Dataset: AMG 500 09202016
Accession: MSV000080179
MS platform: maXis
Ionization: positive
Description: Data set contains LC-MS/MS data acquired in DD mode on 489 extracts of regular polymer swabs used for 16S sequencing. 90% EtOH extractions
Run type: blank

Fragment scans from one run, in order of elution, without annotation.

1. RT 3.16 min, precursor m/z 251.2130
{251.2127, 100};
{95.0865, 8};
{141.0657, 7};
{226.9241, 5};
{133.9684, 4};
{93.0738, 4};
{224.8842, 4};
{170.0333, 4};
{132.9607, 4};
{142.1612, 3};
{217.0460, 3};
{207.0307, 3};
{208.9917, 3};
{180.9634, 3}

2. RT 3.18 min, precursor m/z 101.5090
{98.0076, 100};
{90.9478, 20};
{89.0025, 11};
{90.0008, 7};
{99.0099, 5}

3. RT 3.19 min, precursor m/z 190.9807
{121.9663, 100};
{144.9828, 47};
{123.9661, 36};
{105.9615, 35};
{167.9631, 29};
{131.9724, 12};
{166.9651, 12};
{185.9781, 12};
{149.9526, 11};
{116.9711, 11};
{148.9599, 10};
{133.9599, 9};
{113.9650, 8};
{173.7992, 8}

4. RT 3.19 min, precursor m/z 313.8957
{128.1453, 100};
{266.9117, 41};
{271.0987, 33};
{114.1284, 30};
{210.9247, 25};
{186.1495, 20};
{136.9503, 18};
{198.9000, 18};
{290.1088, 18};
{192.9790, 17};
{192.9122, 16};
{312.2278, 15};
{238.1630, 14};
{284.9154, 13}

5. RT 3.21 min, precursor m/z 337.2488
{337.2495, 100};
{290.8788, 23};
{292.8743, 8};
{136.9530, 6};
{77.0056, 5};
{291.8749, 4};
{101.0617, 3};
{272.8683, 3};
{118.9424, 3};
{248.8871, 3};
{129.0545, 3};
{289.8853, 3};
{111.0465, 3};
{335.2311, 3}

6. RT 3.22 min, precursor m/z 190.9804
{121.9661, 100};
{167.9639, 48};
{105.9627, 47};
{123.9680, 32};
{149.9511, 30};
{144.9823, 16};
{166.9653, 14};
{146.9781, 14};
{131.9711, 10};
{148.9528, 9};
{159.9653, 8};
{122.9668, 7};
{133.9584, 6};
{118.9765, 6}

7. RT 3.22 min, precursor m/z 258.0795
{258.0778, 100};
{75.0561, 12};
{235.0635, 12};
{128.9651, 11};
{129.0012, 10};
{227.8995, 10};
{252.8922, 10};
{240.0617, 10};
{195.0767, 9};
{160.0529, 8};
{245.1267, 8};
{110.1055, 8};
{141.9814, 8};
{86.0932, 8}

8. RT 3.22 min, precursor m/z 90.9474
{87.0039, 100};
{88.0038, 39};
{90.9482, 16};
{89.0052, 11};
{87.0989, 6};
{88.0720, 6};
{77.9926, 5}

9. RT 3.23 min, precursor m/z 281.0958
{258.0796, 100};
{259.0817, 16};
{276.0887, 13};
{113.9632, 7};
{141.0000, 6};
{240.0699, 5};
{235.0621, 5};
{159.0095, 5}

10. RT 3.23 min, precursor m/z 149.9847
{105.9626, 100};
{90.9477, 89};
{132.1012, 74};
{87.0438, 60};
{131.9768, 60};
{132.0062, 51};
{123.9776, 46};
{116.9645, 44};
{125.9607, 44};
{148.0156, 44};
{121.9652, 43};
{103.9539, 39};
{91.9406, 38};
{102.9436, 38}

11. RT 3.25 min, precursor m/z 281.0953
{258.0800, 100};
{276.0893, 13};
{259.0799, 12};
{140.9991, 7};
{260.0842, 6};
{100.9691, 5};
{235.0614, 5};
{153.0360, 5};
{97.9676, 5};
{148.9905, 5};
{90.9483, 5};
{151.0198, 4};
{116.9728, 4}

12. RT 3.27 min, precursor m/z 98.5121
{96.0092, 100};
{87.0042, 88};
{95.0118, 10};
{86.0062, 8};
{97.0113, 7}
